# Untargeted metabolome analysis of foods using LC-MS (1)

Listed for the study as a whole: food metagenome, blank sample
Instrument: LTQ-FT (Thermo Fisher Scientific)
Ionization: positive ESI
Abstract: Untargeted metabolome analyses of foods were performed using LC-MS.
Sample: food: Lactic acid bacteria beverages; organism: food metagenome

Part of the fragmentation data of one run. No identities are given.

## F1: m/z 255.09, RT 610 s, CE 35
| m/z | rel. int. |
|---|---|
| 225.037 | 100 |
| 246.171 | 50 |
| 189.151 | 10 |
| 237.254 | 8 |
| 216.162 | 8 |

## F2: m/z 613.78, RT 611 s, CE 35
| m/z | rel. int. |
|---|---|
| 590.208 | 100 |
| 602.434 | 67 |
| 581.754 | 55 |
| 590.907 | 47 |
| 567.090 | 45 |
| 579.342 | 40 |
| 526.456 | 31 |
| 586.292 | 31 |
| 383.257 | 28 |
| 490.869 | 24 |
| 596.669 | 23 |
| 598.392 | 22 |
| 524.360 | 19 |
| 595.281 | 15 |
| 500.215 | 15 |
| 397.399 | 11 |
| 531.790 | 10 |
| 339.390 | 8 |

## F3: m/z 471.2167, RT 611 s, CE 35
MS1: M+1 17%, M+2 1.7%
| m/z | rel. int. |
|---|---|
| 454.271 | 100 |
| 453.292 | 81 |
| 436.290 | 65 |
| 225.151 | 46 |
| 435.270 | 44 |
| 226.218 | 31 |
| 255.247 | 4 |
| 147.077 | 3 |
| 256.138 | 3 |
| 309.230 | 2 |
| 273.130 | 2 |

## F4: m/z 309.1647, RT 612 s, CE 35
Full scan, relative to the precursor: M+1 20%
| m/z | rel. int. |
|---|---|
| 291.246 | 100 |
| 273.203 | 36 |
| 225.225 | 19 |
| 159.087 | 6 |
| 147.077 | 3 |
| 142.064 | 2 |

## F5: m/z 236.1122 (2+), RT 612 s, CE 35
| m/z | rel. int. |
|---|---|
| 309.198 | 100 |
| 218.051 | 33 |
| 226.675 | 27 |
| 309.861 | 19 |
| 205.959 | 18 |
| 215.213 | 18 |
| 224.007 | 16 |
| 200.112 | 16 |
| 208.383 | 12 |
| 180.207 | 11 |
| 190.051 | 11 |
| 144.847 | 9 |
| 213.239 | 9 |
| 160.592 | 8 |
| 150.986 | 6 |
| 222.731 | 6 |
| 419.172 | 6 |
| 165.037 | 5 |

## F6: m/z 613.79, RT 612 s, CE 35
| m/z | rel. int. |
|---|---|
| 598.304 | 100 |
| 558.410 | 85 |
| 567.110 | 70 |
| 559.606 | 56 |
| 531.971 | 53 |
| 514.109 | 48 |
| 505.450 | 39 |
| 416.462 | 25 |
| 370.301 | 25 |
| 557.236 | 22 |
| 297.029 | 20 |
| 398.112 | 18 |
| 571.787 | 13 |
| 555.999 | 9 |

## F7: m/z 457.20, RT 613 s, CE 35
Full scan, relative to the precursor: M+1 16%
| m/z | rel. int. |
|---|---|
| 439.356 | 100 |
| 421.285 | 57 |
| 403.203 | 8 |
| 211.153 | 6 |
| 193.085 | 4 |
| 259.100 | 4 |
| 422.281 | 4 |
| 223.165 | 2 |

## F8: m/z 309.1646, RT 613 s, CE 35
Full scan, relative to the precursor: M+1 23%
| m/z | rel. int. |
|---|---|
| 291.185 | 100 |
| 273.205 | 29 |
| 225.161 | 18 |
| 159.053 | 5 |
| 146.935 | 2 |

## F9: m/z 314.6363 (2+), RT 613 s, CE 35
| m/z | rel. int. |
|---|---|
| 224.558 | 100 |
| 448.347 | 94 |
| 305.497 | 71 |
| 466.360 | 63 |
| 296.709 | 39 |
| 162.962 | 22 |
| 233.487 | 22 |
| 382.371 | 17 |
| 304.295 | 15 |
| 273.083 | 14 |
| 281.267 | 13 |
| 298.726 | 11 |
| 297.425 | 11 |
| 293.902 | 10 |
| 215.620 | 9 |
| 308.215 | 8 |
| 187.107 | 8 |
| 287.444 | 8 |

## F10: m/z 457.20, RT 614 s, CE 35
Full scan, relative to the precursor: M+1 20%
| m/z | rel. int. |
|---|---|
| 439.239 | 100 |
| 421.251 | 64 |
| 403.128 | 10 |
| 211.107 | 6 |
| 422.291 | 4 |
| 259.066 | 3 |
| 193.073 | 3 |
| 241.110 | 3 |
| 223.186 | 3 |

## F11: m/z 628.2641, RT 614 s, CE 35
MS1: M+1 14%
| m/z | rel. int. |
|---|---|
| 610.346 | 100 |
| 412.246 | 35 |
| 430.303 | 28 |
| 346.301 | 28 |
| 533.367 | 11 |
| 593.365 | 10 |
| 592.470 | 10 |
| 466.309 | 8 |
| 304.276 | 8 |
| 575.441 | 7 |
| 588.188 | 6 |
| 285.093 | 6 |
| 382.374 | 5 |
| 611.234 | 5 |
| 463.498 | 4 |
| 413.255 | 4 |
| 243.057 | 4 |
| 394.185 | 4 |

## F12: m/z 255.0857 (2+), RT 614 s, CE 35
| m/z | rel. int. |
|---|---|
| 225.050 | 100 |
| 246.156 | 49 |
| 320.957 | 9 |
| 189.149 | 8 |
| 216.132 | 8 |
| 237.009 | 7 |
| 261.013 | 6 |
| 237.663 | 5 |
| 194.601 | 4 |

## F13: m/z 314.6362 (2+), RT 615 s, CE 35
| m/z | rel. int. |
|---|---|
| 305.587 | 100 |
| 448.371 | 78 |
| 224.595 | 60 |
| 466.348 | 40 |
| 296.238 | 30 |
| 233.413 | 15 |
| 297.148 | 14 |
| 206.611 | 12 |
| 306.258 | 10 |
| 304.319 | 8 |
| 293.968 | 7 |
| 290.707 | 7 |
| 412.222 | 7 |
| 162.992 | 6 |
| 308.948 | 6 |
| 287.576 | 6 |
| 364.817 | 6 |
| 274.035 | 6 |

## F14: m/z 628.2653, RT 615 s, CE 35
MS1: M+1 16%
| m/z | rel. int. |
|---|---|
| 610.374 | 100 |
| 412.259 | 39 |
| 430.336 | 37 |
| 346.290 | 20 |
| 533.439 | 17 |
| 243.137 | 11 |
| 592.335 | 10 |
| 382.400 | 8 |
| 466.393 | 8 |
| 285.257 | 8 |
| 394.303 | 8 |
| 611.354 | 7 |
| 575.280 | 6 |
| 587.801 | 6 |
| 574.609 | 6 |
| 304.148 | 5 |
| 593.294 | 4 |
| 499.392 | 4 |

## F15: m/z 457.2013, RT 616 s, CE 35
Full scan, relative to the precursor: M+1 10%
| m/z | rel. int. |
|---|---|
| 439.261 | 100 |
| 421.223 | 58 |
| 403.162 | 9 |
| 211.072 | 8 |
| 259.102 | 4 |
| 193.118 | 3 |
| 241.162 | 3 |

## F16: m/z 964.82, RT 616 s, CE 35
| m/z | rel. int. |
|---|---|
| 814.602 | 100 |
| 341.913 | 33 |
| 806.157 | 18 |

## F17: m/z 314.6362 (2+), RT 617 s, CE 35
| m/z | rel. int. |
|---|---|
| 448.305 | 100 |
| 224.525 | 54 |
| 305.453 | 46 |
| 466.447 | 45 |
| 281.238 | 19 |
| 233.613 | 17 |
| 296.442 | 14 |
| 206.626 | 13 |
| 297.121 | 12 |
| 162.892 | 11 |
| 304.138 | 10 |
| 382.258 | 8 |
| 292.085 | 7 |
| 412.374 | 7 |
| 430.461 | 7 |
| 306.373 | 7 |
| 303.181 | 7 |
| 309.061 | 7 |

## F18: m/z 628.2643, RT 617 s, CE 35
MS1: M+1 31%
| m/z | rel. int. |
|---|---|
| 610.435 | 100 |
| 346.326 | 66 |
| 430.432 | 57 |
| 412.270 | 55 |
| 533.405 | 41 |
| 592.230 | 20 |
| 466.318 | 20 |
| 243.072 | 14 |
| 382.238 | 14 |
| 285.265 | 12 |
| 593.437 | 12 |
| 583.433 | 11 |
| 376.398 | 9 |
| 463.301 | 9 |
| 575.489 | 8 |
| 413.240 | 8 |
| 304.239 | 8 |
| 222.053 | 5 |

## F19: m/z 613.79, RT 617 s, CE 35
| m/z | rel. int. |
|---|---|
| 605.989 | 100 |
| 593.134 | 91 |
| 458.151 | 78 |
| 490.737 | 71 |
| 583.388 | 66 |
| 412.363 | 32 |
| 540.325 | 28 |
| 180.864 | 25 |
| 590.668 | 19 |
| 270.096 | 19 |
| 542.812 | 15 |
| 433.299 | 11 |
| 596.431 | 9 |

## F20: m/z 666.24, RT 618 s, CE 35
| m/z | rel. int. |
|---|---|
| 648.336 | 100 |
| 630.238 | 71 |
| 468.304 | 53 |
| 402.289 | 18 |
| 450.247 | 17 |
| 432.242 | 17 |
| 612.336 | 16 |
| 306.146 | 9 |
| 342.150 | 5 |
| 324.222 | 4 |
| 420.094 | 3 |
| 486.385 | 3 |
| 408.044 | 2 |

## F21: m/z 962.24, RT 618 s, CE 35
| m/z | rel. int. |
|---|---|
| 799.861 | 100 |
| 364.921 | 59 |
| 952.644 | 52 |
| 851.756 | 49 |
| 921.082 | 49 |
| 881.722 | 45 |
| 850.834 | 43 |
| 404.239 | 42 |
| 637.808 | 39 |
| 953.495 | 39 |
| 880.743 | 31 |
| 872.123 | 30 |
| 868.784 | 27 |
| 954.361 | 27 |
| 944.179 | 25 |
| 912.054 | 23 |
| 687.185 | 22 |
| 902.389 | 22 |

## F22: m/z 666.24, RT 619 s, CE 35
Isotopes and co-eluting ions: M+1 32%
| m/z | rel. int. |
|---|---|
| 648.222 | 100 |
| 630.308 | 89 |
| 468.317 | 48 |
| 612.207 | 31 |
| 486.396 | 23 |
| 432.259 | 14 |
| 540.526 | 11 |
| 450.216 | 9 |
| 402.181 | 9 |
| 420.307 | 8 |
| 639.924 | 6 |
| 636.523 | 5 |
| 656.961 | 5 |
| 594.114 | 3 |
| 288.178 | 3 |
| 341.929 | 2 |
| 408.299 | 2 |

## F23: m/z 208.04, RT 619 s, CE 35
| m/z | rel. int. |
|---|---|
| 166.967 | 100 |
| 190.110 | 52 |
| 165.895 | 25 |
| 163.978 | 22 |
| 152.017 | 19 |
| 180.088 | 16 |
| 200.853 | 16 |
| 162.089 | 11 |
| 88.998 | 4 |

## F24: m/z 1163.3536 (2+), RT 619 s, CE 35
| m/z | rel. int. |
|---|---|
| 1082.655 | 100 |
| 920.468 | 36 |
| 1970.909 | 33 |
| 911.636 | 28 |
| 830.560 | 28 |
| 992.570 | 27 |
| 1001.302 | 24 |
| 1073.635 | 21 |
| 758.414 | 21 |
| 1001.967 | 19 |
| 749.457 | 19 |
| 668.508 | 14 |
| 587.272 | 14 |
| 1133.758 | 13 |
| 1995.026 | 13 |
| 839.385 | 12 |
| 677.327 | 10 |
| 506.284 | 9 |

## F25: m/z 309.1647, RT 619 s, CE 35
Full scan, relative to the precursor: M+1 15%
| m/z | rel. int. |
|---|---|
| 292.230 | 100 |
| 274.183 | 27 |
| 291.224 | 16 |
| 226.195 | 12 |
| 159.135 | 7 |
| 160.047 | 5 |
| 299.306 | 3 |
| 273.108 | 3 |
| 225.168 | 2 |
| 301.038 | 2 |

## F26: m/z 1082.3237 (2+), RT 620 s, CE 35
| m/z | rel. int. |
|---|---|
| 1001.597 | 100 |
| 839.553 | 57 |
| 920.570 | 53 |
| 1973.490 | 46 |
| 1983.803 | 43 |
| 1989.807 | 43 |
| 992.516 | 42 |
| 830.497 | 38 |
| 911.639 | 35 |
| 1985.559 | 26 |
| 668.631 | 24 |
| 677.424 | 22 |
| 749.675 | 19 |
| 1002.496 | 18 |
| 1965.872 | 16 |
| 587.555 | 15 |
| 515.334 | 14 |
| 506.164 | 14 |

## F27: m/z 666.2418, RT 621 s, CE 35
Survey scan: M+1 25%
| m/z | rel. int. |
|---|---|
| 630.338 | 100 |
| 648.320 | 83 |
| 468.285 | 51 |
| 432.282 | 24 |
| 450.139 | 22 |
| 612.256 | 20 |
| 306.253 | 13 |
| 402.233 | 10 |
| 486.332 | 9 |
| 420.016 | 3 |
| 288.078 | 3 |
| 414.054 | 3 |

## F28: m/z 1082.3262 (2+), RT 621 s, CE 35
| m/z | rel. int. |
|---|---|
| 1952.947 | 100 |
| 1001.653 | 98 |
| 839.584 | 73 |
| 920.646 | 73 |
| 1971.167 | 65 |
| 1922.221 | 62 |
| 1982.400 | 54 |
| 1964.464 | 45 |
| 758.583 | 43 |
| 911.486 | 43 |
| 1972.302 | 42 |
| 1994.608 | 41 |
| 1995.697 | 41 |
| 1989.624 | 38 |
| 992.974 | 34 |
| 1924.597 | 34 |
| 1900.262 | 34 |
| 992.317 | 29 |

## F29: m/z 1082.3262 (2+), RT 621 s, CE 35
| m/z | rel. int. |
|---|---|
| 1001.578 | 100 |
| 1958.013 | 71 |
| 839.403 | 52 |
| 830.475 | 47 |
| 920.405 | 40 |
| 911.349 | 39 |
| 992.379 | 39 |
| 1947.504 | 35 |
| 668.418 | 30 |
| 749.367 | 28 |
| 758.386 | 24 |
| 1982.645 | 21 |
| 587.362 | 21 |
| 506.370 | 19 |
| 1978.543 | 16 |
| 993.022 | 14 |
| 1917.468 | 13 |
| 1052.394 | 12 |

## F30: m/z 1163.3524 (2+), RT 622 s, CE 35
| m/z | rel. int. |
|---|---|
| 1083.031 | 100 |
| 1082.365 | 87 |
| 920.487 | 81 |
| 992.613 | 50 |
| 830.538 | 48 |
| 1001.366 | 47 |
| 1973.774 | 45 |
| 1962.523 | 43 |
| 1002.006 | 38 |
| 758.501 | 36 |
| 1935.783 | 32 |
| 1952.136 | 32 |
| 839.410 | 30 |
| 1898.948 | 27 |
| 911.377 | 25 |
| 749.490 | 23 |
| 1073.352 | 23 |
| 1074.159 | 23 |

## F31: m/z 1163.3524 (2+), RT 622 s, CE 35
| m/z | rel. int. |
|---|---|
| 1896.987 | 100 |
| 1969.354 | 47 |
| 1981.247 | 42 |
| 1884.187 | 37 |
| 1918.691 | 27 |
| 1896.159 | 22 |
| 1967.156 | 22 |
| 1905.585 | 22 |
| 1082.490 | 22 |
| 1998.967 | 20 |
| 1992.710 | 20 |
| 1995.717 | 18 |
| 1888.842 | 17 |
| 1951.392 | 15 |
| 1998.088 | 14 |
| 758.437 | 13 |
| 1967.971 | 11 |
| 1923.792 | 11 |

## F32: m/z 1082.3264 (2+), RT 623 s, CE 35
| m/z | rel. int. |
|---|---|
| 1001.401 | 100 |
| 1989.532 | 61 |
| 839.378 | 49 |
| 1974.627 | 48 |
| 830.477 | 47 |
| 1954.565 | 45 |
| 1997.592 | 38 |
| 911.423 | 36 |
| 920.444 | 35 |
| 668.330 | 35 |
| 992.375 | 34 |
| 749.492 | 30 |
| 1957.465 | 28 |
| 1002.062 | 23 |
| 587.427 | 21 |
| 677.347 | 20 |
| 506.359 | 19 |
| 1946.589 | 19 |

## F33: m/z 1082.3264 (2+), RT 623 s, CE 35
| m/z | rel. int. |
|---|---|
| 1001.578 | 100 |
| 839.509 | 55 |
| 992.641 | 44 |
| 920.524 | 43 |
| 911.506 | 34 |
| 1991.991 | 33 |
| 749.469 | 28 |
| 830.531 | 27 |
| 668.487 | 19 |
| 506.347 | 18 |
| 758.450 | 18 |
| 587.374 | 15 |
| 1052.418 | 10 |
| 596.506 | 10 |
| 1002.533 | 8 |
| 1988.296 | 8 |
| 971.752 | 8 |
| 425.329 | 7 |

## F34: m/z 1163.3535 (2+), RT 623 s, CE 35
| m/z | rel. int. |
|---|---|
| 1082.652 | 100 |
| 920.625 | 50 |
| 1001.531 | 37 |
| 1073.609 | 35 |
| 749.478 | 20 |
| 758.526 | 20 |
| 992.391 | 20 |
| 1974.303 | 15 |
| 677.527 | 14 |
| 1925.226 | 14 |
| 911.318 | 14 |
| 668.282 | 13 |
| 587.264 | 13 |
| 911.966 | 13 |
| 1985.516 | 12 |
| 993.088 | 12 |
| 839.344 | 12 |
| 830.240 | 12 |

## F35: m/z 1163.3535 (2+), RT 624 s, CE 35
| m/z | rel. int. |
|---|---|
| 1082.502 | 100 |
| 920.503 | 59 |
| 1001.515 | 59 |
| 1073.622 | 45 |
| 1871.442 | 37 |
| 1994.511 | 32 |
| 911.548 | 29 |
| 992.410 | 26 |
| 749.307 | 25 |
| 1996.857 | 25 |
| 1133.490 | 24 |
| 758.357 | 23 |
| 668.406 | 23 |
| 830.377 | 20 |
| 839.340 | 20 |
| 1955.029 | 19 |
| 1964.959 | 19 |
| 587.364 | 15 |

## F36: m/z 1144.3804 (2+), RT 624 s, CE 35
| m/z | rel. int. |
|---|---|
| 1998.800 | 100 |
| 1920.086 | 42 |
| 1978.573 | 41 |
| 1979.198 | 34 |
| 1954.191 | 31 |
| 1956.094 | 22 |
| 1959.565 | 20 |
| 1938.363 | 15 |
| 1988.884 | 14 |
| 1995.948 | 14 |
| 1916.289 | 12 |
| 1904.841 | 9 |
| 1970.772 | 8 |
| 1946.716 | 8 |
| 1953.198 | 6 |
| 1990.213 | 6 |
| 1962.341 | 5 |
| 1986.150 | 5 |

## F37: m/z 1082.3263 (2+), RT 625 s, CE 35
| m/z | rel. int. |
|---|---|
| 1001.619 | 100 |
| 992.590 | 49 |
| 839.470 | 47 |
| 911.412 | 39 |
| 920.391 | 32 |
| 830.565 | 25 |
| 668.341 | 21 |
| 749.443 | 20 |
| 758.465 | 20 |
| 587.307 | 17 |
| 506.278 | 17 |
| 1995.809 | 15 |
| 1052.579 | 14 |
| 677.494 | 14 |
| 596.484 | 14 |
| 1937.108 | 14 |
| 1998.361 | 13 |
| 1974.762 | 8 |

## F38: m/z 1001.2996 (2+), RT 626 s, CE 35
| m/z | rel. int. |
|---|---|
| 1993.035 | 100 |
| 920.561 | 84 |
| 1953.949 | 60 |
| 1995.459 | 50 |
| 830.594 | 46 |
| 911.488 | 39 |
| 758.364 | 35 |
| 1912.948 | 35 |
| 1984.176 | 29 |
| 668.294 | 28 |
| 839.289 | 27 |
| 1988.285 | 24 |
| 1958.753 | 22 |
| 1930.974 | 21 |
| 1983.011 | 20 |
| 506.222 | 19 |
| 749.526 | 18 |
| 1984.899 | 16 |

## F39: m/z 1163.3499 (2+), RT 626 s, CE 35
| m/z | rel. int. |
|---|---|
| 1999.509 | 100 |
| 1082.529 | 30 |
| 1978.271 | 21 |
| 1001.336 | 13 |
| 1073.430 | 11 |
| 1997.479 | 10 |
| 749.378 | 9 |
| 1982.133 | 8 |
| 920.555 | 8 |
| 758.391 | 7 |
| 1133.432 | 7 |
| 911.429 | 6 |
| 587.303 | 6 |
| 1992.563 | 5 |
| 839.347 | 5 |
| 992.328 | 5 |
| 830.482 | 5 |
| 668.314 | 4 |

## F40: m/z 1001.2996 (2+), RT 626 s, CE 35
| m/z | rel. int. |
|---|---|
| 1969.481 | 100 |
| 920.334 | 77 |
| 921.141 | 64 |
| 1954.393 | 50 |
| 839.474 | 49 |
| 1978.266 | 46 |
| 758.306 | 45 |
| 830.562 | 39 |
| 668.509 | 35 |
| 749.500 | 32 |
| 971.592 | 28 |
| 758.986 | 27 |
| 911.308 | 26 |
| 1990.335 | 21 |
| 911.991 | 21 |
| 677.709 | 20 |
| 506.184 | 18 |
| 425.223 | 17 |

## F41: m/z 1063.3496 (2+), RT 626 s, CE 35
| m/z | rel. int. |
|---|---|
| 1984.697 | 100 |
| 1990.197 | 74 |
| 1845.788 | 44 |
| 1998.412 | 35 |
| 1907.543 | 28 |
| 1948.709 | 27 |
| 1912.099 | 25 |
| 1968.481 | 25 |
| 1861.986 | 24 |
| 1999.688 | 24 |
| 1966.052 | 24 |
| 1963.768 | 22 |
| 1952.763 | 21 |
| 1960.242 | 20 |
| 1983.187 | 20 |
| 1909.220 | 15 |
| 1983.842 | 14 |
| 1930.809 | 13 |

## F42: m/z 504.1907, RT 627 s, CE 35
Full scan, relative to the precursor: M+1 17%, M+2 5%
| m/z | rel. int. |
|---|---|
| 486.206 | 100 |
| 468.229 | 42 |
| 324.114 | 11 |
| 306.237 | 9 |
| 450.207 | 4 |

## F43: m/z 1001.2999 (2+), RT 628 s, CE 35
| m/z | rel. int. |
|---|---|
| 1905.956 | 100 |
| 1979.733 | 69 |
| 1985.246 | 64 |
| 1888.716 | 51 |
| 1948.631 | 50 |
| 1867.237 | 41 |
| 920.345 | 37 |
| 758.537 | 34 |
| 1993.687 | 33 |
| 911.615 | 26 |
| 1936.267 | 25 |
| 1965.965 | 25 |
| 920.970 | 23 |
| 1995.360 | 23 |
| 839.462 | 23 |
| 749.536 | 22 |
| 1954.164 | 21 |
| 830.432 | 18 |

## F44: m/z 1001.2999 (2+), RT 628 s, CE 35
| m/z | rel. int. |
|---|---|
| 920.456 | 100 |
| 1862.964 | 54 |
| 839.440 | 53 |
| 911.441 | 39 |
| 1958.282 | 37 |
| 1921.926 | 36 |
| 1959.484 | 35 |
| 758.447 | 32 |
| 668.553 | 32 |
| 971.385 | 31 |
| 677.494 | 30 |
| 1993.415 | 28 |
| 1899.874 | 28 |
| 749.394 | 28 |
| 1981.423 | 25 |
| 1955.576 | 25 |
| 830.562 | 24 |
| 1917.630 | 23 |

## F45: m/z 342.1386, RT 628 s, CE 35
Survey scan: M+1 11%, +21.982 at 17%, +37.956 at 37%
| m/z | rel. int. |
|---|---|
| 324.212 | 100 |
| 161.970 | 4 |
| 306.306 | 4 |
| 332.910 | 3 |
| 296.154 | 2 |

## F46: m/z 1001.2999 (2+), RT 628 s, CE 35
| m/z | rel. int. |
|---|---|
| 1982.519 | 100 |
| 920.952 | 54 |
| 840.023 | 27 |
| 912.053 | 26 |
| 830.903 | 21 |
| 758.688 | 16 |
| 749.812 | 14 |
| 587.514 | 12 |
| 678.050 | 12 |
| 506.417 | 11 |
| 1929.181 | 10 |
| 668.669 | 10 |
| 1919.529 | 8 |
| 1949.066 | 8 |
| 1903.744 | 7 |
| 1833.399 | 7 |
| 596.408 | 7 |
| 972.625 | 7 |

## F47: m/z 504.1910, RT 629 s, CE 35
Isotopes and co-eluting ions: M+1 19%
| m/z | rel. int. |
|---|---|
| 486.205 | 100 |
| 468.311 | 35 |
| 324.105 | 9 |
| 306.135 | 7 |
| 450.325 | 5 |

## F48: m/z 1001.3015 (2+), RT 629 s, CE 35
| m/z | rel. int. |
|---|---|
| 920.577 | 100 |
| 1992.782 | 96 |
| 1997.189 | 93 |
| 911.492 | 64 |
| 758.380 | 63 |
| 1989.039 | 61 |
| 749.281 | 58 |
| 1901.596 | 58 |
| 1993.869 | 54 |
| 830.482 | 49 |
| 668.512 | 42 |
| 1978.711 | 40 |
| 1996.501 | 36 |
| 677.370 | 26 |
| 1983.144 | 25 |
| 1998.555 | 24 |
| 839.352 | 22 |
| 1960.735 | 21 |

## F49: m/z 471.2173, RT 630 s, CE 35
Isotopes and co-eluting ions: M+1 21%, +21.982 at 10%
| m/z | rel. int. |
|---|---|
| 453.294 | 100 |
| 435.273 | 59 |
| 225.177 | 38 |
| 255.187 | 4 |
| 417.204 | 3 |
| 147.026 | 3 |
| 387.237 | 2 |
| 273.165 | 2 |

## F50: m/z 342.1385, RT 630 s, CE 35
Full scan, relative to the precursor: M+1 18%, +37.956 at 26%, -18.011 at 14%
| m/z | rel. int. |
|---|---|
| 324.137 | 100 |
| 162.086 | 3 |
| 306.170 | 3 |

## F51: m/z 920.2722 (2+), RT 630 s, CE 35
| m/z | rel. int. |
|---|---|
| 839.519 | 100 |
| 677.415 | 45 |
| 758.448 | 41 |
| 749.581 | 34 |
| 830.511 | 28 |
| 668.291 | 18 |
| 890.398 | 15 |
| 596.503 | 14 |
| 515.235 | 13 |
| 425.281 | 12 |
| 506.308 | 9 |
| 587.294 | 9 |
| 668.966 | 9 |
| 759.087 | 8 |
| 1790.141 | 5 |
| 527.814 | 4 |
| 809.479 | 4 |
| 515.888 | 3 |

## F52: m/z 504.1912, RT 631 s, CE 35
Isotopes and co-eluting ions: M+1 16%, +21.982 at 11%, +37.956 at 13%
| m/z | rel. int. |
|---|---|
| 486.199 | 100 |
| 468.278 | 39 |
| 324.135 | 9 |
| 450.265 | 7 |
| 306.192 | 5 |
| 432.364 | 2 |

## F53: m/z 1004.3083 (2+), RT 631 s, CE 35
| m/z | rel. int. |
|---|---|
| 923.601 | 100 |
| 974.345 | 47 |
| 975.022 | 32 |
| 833.447 | 21 |
| 842.589 | 20 |
| 914.414 | 19 |
| 1985.857 | 14 |
| 915.014 | 14 |
| 1986.768 | 14 |
| 1499.505 | 12 |
| 1931.976 | 10 |
| 1973.594 | 9 |
| 1971.437 | 9 |
| 1990.711 | 9 |
| 893.414 | 9 |
| 995.423 | 9 |
| 509.300 | 8 |
| 1926.902 | 8 |

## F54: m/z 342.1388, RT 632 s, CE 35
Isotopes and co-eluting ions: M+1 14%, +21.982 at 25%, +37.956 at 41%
| m/z | rel. int. |
|---|---|
| 324.141 | 100 |
| 162.043 | 4 |
| 306.171 | 2 |

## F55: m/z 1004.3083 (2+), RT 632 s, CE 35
| m/z | rel. int. |
|---|---|
| 1995.763 | 100 |
| 1992.848 | 83 |
| 923.619 | 80 |
| 974.557 | 57 |
| 1936.592 | 27 |
| 842.652 | 22 |
| 914.598 | 19 |
| 1986.668 | 19 |
| 833.592 | 17 |
| 893.489 | 16 |
| 1499.483 | 14 |
| 1987.690 | 13 |
| 1907.554 | 13 |
| 975.392 | 11 |
| 1985.644 | 10 |
| 924.618 | 10 |
| 995.352 | 10 |
| 1906.151 | 9 |

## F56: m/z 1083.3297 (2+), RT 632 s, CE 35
| m/z | rel. int. |
|---|---|
| 1995.903 | 100 |
| 1004.587 | 75 |
| 1991.340 | 71 |
| 1935.605 | 62 |
| 1986.332 | 61 |
| 1055.628 | 53 |
| 995.622 | 48 |
| 1985.540 | 29 |
| 1988.228 | 29 |
| 1981.416 | 28 |
| 1879.098 | 22 |
| 1876.363 | 17 |
| 1864.309 | 13 |
| 1793.306 | 12 |
| 1961.551 | 10 |
| 1025.736 | 10 |
| 924.122 | 9 |
| 1946.581 | 8 |

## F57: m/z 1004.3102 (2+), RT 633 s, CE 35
| m/z | rel. int. |
|---|---|
| 1936.436 | 100 |
| 923.439 | 51 |
| 974.630 | 45 |
| 1988.691 | 38 |
| 924.049 | 19 |
| 914.427 | 16 |
| 1985.728 | 12 |
| 833.527 | 10 |
| 1984.465 | 10 |
| 995.551 | 9 |
| 1986.764 | 9 |
| 1868.312 | 9 |
| 842.391 | 9 |
| 1977.940 | 8 |
| 915.048 | 7 |
| 1954.124 | 6 |
| 1175.488 | 6 |
| 1499.506 | 5 |

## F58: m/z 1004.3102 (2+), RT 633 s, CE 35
| m/z | rel. int. |
|---|---|
| 1949.554 | 100 |
| 1976.074 | 49 |
| 923.617 | 45 |
| 1958.366 | 32 |
| 1957.190 | 24 |
| 974.651 | 21 |
| 1926.401 | 20 |
| 1989.955 | 17 |
| 1999.881 | 15 |
| 914.648 | 14 |
| 842.522 | 12 |
| 833.560 | 10 |
| 1910.513 | 8 |
| 924.441 | 8 |
| 1924.730 | 7 |
| 1872.999 | 7 |
| 1986.608 | 7 |
| 1988.065 | 7 |

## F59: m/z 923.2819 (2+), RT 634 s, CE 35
| m/z | rel. int. |
|---|---|
| 842.680 | 100 |
| 893.618 | 95 |
| 1823.591 | 31 |
| 1824.831 | 27 |
| 833.566 | 21 |
| 761.433 | 14 |
| 786.642 | 11 |
| 1337.564 | 10 |
| 1817.475 | 9 |
| 851.522 | 8 |
| 1157.500 | 8 |
| 1481.685 | 7 |
| 812.308 | 7 |
| 1013.475 | 7 |
| 863.299 | 7 |
| 1643.631 | 6 |
| 752.460 | 6 |
| 854.847 | 5 |

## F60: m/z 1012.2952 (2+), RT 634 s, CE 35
| m/z | rel. int. |
|---|---|
| 1981.969 | 100 |
| 1974.990 | 48 |
| 1985.676 | 32 |
| 1960.500 | 27 |
| 1994.844 | 18 |
| 1945.688 | 14 |
| 1983.966 | 7 |
| 1997.580 | 7 |
| 1986.684 | 6 |
| 1987.341 | 6 |
| 1942.807 | 6 |
| 1916.175 | 5 |
| 1950.671 | 5 |
| 1972.080 | 5 |
| 1970.777 | 4 |
| 1969.974 | 4 |
| 1829.842 | 4 |
| 1992.703 | 4 |

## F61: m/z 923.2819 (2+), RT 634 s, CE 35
| m/z | rel. int. |
|---|---|
| 842.624 | 100 |
| 893.685 | 50 |
| 833.556 | 38 |
| 1823.716 | 29 |
| 1824.703 | 25 |
| 1822.394 | 15 |
| 1337.500 | 14 |
| 843.533 | 13 |
| 761.542 | 11 |
| 863.569 | 10 |
| 1825.631 | 9 |
| 894.524 | 9 |
| 689.374 | 8 |
| 762.381 | 8 |
| 812.498 | 8 |
| 834.387 | 8 |
| 509.282 | 8 |
| 995.524 | 7 |

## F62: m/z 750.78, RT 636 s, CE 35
| m/z | rel. int. |
|---|---|
| 614.607 | 100 |
| 666.721 | 70 |
| 682.574 | 60 |
| 598.738 | 58 |
| 462.811 | 51 |
| 478.724 | 45 |
| 530.725 | 19 |
| 546.909 | 18 |
| 732.656 | 7 |
| 394.767 | 6 |
| 609.372 | 5 |
| 515.010 | 5 |
| 546.268 | 4 |
| 507.866 | 4 |
| 644.166 | 4 |
| 615.207 | 4 |
| 579.944 | 4 |
| 631.043 | 4 |

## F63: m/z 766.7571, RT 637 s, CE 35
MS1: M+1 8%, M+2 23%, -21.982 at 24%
| m/z | rel. int. |
|---|---|
| 630.698 | 100 |
| 682.637 | 72 |
| 614.791 | 68 |
| 478.738 | 63 |
| 546.634 | 56 |
| 698.642 | 49 |
| 494.748 | 36 |
| 614.182 | 21 |
| 682.023 | 16 |
| 410.717 | 13 |
| 562.749 | 13 |
| 394.673 | 13 |
| 685.866 | 12 |
| 530.770 | 11 |
| 462.774 | 11 |
| 743.115 | 10 |
| 676.498 | 10 |
| 702.971 | 6 |

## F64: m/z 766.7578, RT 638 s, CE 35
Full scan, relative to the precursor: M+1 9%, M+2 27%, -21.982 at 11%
| m/z | rel. int. |
|---|---|
| 630.660 | 100 |
| 614.674 | 96 |
| 682.608 | 74 |
| 478.708 | 53 |
| 698.644 | 51 |
| 546.796 | 28 |
| 462.880 | 25 |
| 494.749 | 18 |
| 530.489 | 13 |
| 562.748 | 11 |
| 410.669 | 6 |
| 613.991 | 5 |
| 685.484 | 5 |
| 604.227 | 4 |
| 598.465 | 4 |
| 561.986 | 4 |
| 541.172 | 3 |
| 528.900 | 3 |

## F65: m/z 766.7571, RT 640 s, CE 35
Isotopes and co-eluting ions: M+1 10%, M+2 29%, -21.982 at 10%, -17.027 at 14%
| m/z | rel. int. |
|---|---|
| 614.630 | 100 |
| 630.576 | 93 |
| 478.693 | 61 |
| 698.543 | 46 |
| 682.645 | 39 |
| 546.794 | 26 |
| 494.756 | 20 |
| 530.844 | 16 |
| 462.728 | 16 |
| 598.603 | 16 |
| 514.578 | 7 |
| 595.967 | 7 |
| 629.898 | 5 |
| 676.133 | 4 |
| 562.504 | 4 |
| 685.266 | 4 |
| 410.696 | 4 |
| 677.717 | 3 |

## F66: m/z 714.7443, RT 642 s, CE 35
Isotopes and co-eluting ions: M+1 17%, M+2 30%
| m/z | rel. int. |
|---|---|
| 562.584 | 100 |
| 630.690 | 89 |
| 494.686 | 39 |
| 578.604 | 37 |
| 478.760 | 35 |
| 646.513 | 23 |
| 426.692 | 14 |
| 410.664 | 13 |
| 546.621 | 12 |
| 510.510 | 3 |

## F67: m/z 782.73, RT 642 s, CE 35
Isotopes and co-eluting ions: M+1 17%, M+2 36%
| m/z | rel. int. |
|---|---|
| 698.685 | 100 |
| 630.685 | 76 |
| 646.638 | 58 |
| 494.799 | 48 |
| 478.819 | 40 |
| 546.751 | 34 |
| 562.873 | 25 |
| 614.645 | 19 |
| 714.532 | 15 |
| 510.507 | 12 |
| 562.231 | 6 |
| 410.945 | 5 |
| 763.847 | 4 |
| 462.894 | 3 |
| 715.148 | 3 |
| 426.911 | 3 |
| 760.819 | 3 |
| 578.860 | 2 |

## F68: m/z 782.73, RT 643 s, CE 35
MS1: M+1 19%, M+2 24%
| m/z | rel. int. |
|---|---|
| 646.558 | 100 |
| 630.687 | 86 |
| 494.654 | 70 |
| 718.681 | 41 |
| 698.513 | 36 |
| 518.881 | 31 |
| 562.723 | 27 |
| 692.979 | 24 |
| 746.135 | 17 |
| 614.441 | 13 |
| 546.949 | 11 |
| 499.223 | 6 |
| 736.351 | 6 |

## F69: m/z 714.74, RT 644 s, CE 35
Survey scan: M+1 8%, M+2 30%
| m/z | rel. int. |
|---|---|
| 562.614 | 100 |
| 630.735 | 91 |
| 578.612 | 62 |
| 478.791 | 40 |
| 646.608 | 19 |
| 546.619 | 12 |
| 630.132 | 10 |
| 410.724 | 9 |
| 510.576 | 5 |
| 274.704 | 4 |

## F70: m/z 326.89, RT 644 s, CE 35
| m/z | rel. int. |
|---|---|
| 258.788 | 100 |
| 242.912 | 21 |
| 190.829 | 15 |
| 317.543 | 2 |

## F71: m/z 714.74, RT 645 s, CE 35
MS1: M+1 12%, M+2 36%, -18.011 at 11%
| m/z | rel. int. |
|---|---|
| 562.607 | 100 |
| 630.739 | 92 |
| 494.726 | 48 |
| 578.644 | 44 |
| 478.829 | 41 |
| 646.700 | 27 |
| 546.695 | 16 |
| 630.109 | 12 |
| 426.411 | 9 |
| 510.576 | 5 |
| 577.464 | 4 |
| 274.948 | 3 |

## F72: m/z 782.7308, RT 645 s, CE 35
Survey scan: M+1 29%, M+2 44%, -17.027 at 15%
| m/z | rel. int. |
|---|---|
| 630.379 | 100 |
| 646.953 | 47 |
| 701.397 | 39 |
| 698.576 | 32 |
| 714.520 | 27 |
| 494.597 | 27 |
| 478.792 | 26 |
| 639.935 | 17 |
| 546.667 | 14 |
| 560.884 | 7 |

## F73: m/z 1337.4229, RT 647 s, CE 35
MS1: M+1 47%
| m/z | rel. int. |
|---|---|
| 1277.538 | 100 |
| 1175.526 | 80 |
| 1157.464 | 36 |
| 995.501 | 31 |
| 851.445 | 28 |
| 833.505 | 24 |
| 1013.468 | 24 |
| 1217.536 | 17 |
| 1115.502 | 11 |
| 671.296 | 10 |
| 509.337 | 8 |
| 791.509 | 4 |
| 1319.607 | 4 |
| 953.490 | 4 |
| 689.344 | 4 |
| 1247.544 | 2 |

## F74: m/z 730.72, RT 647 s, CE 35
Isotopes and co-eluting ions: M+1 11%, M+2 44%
| m/z | rel. int. |
|---|---|
| 646.609 | 100 |
| 578.654 | 66 |
| 494.782 | 35 |
| 562.644 | 22 |
| 510.553 | 17 |
| 594.566 | 13 |
| 662.446 | 8 |
| 478.797 | 5 |
| 410.661 | 3 |
| 526.617 | 2 |
| 494.153 | 2 |
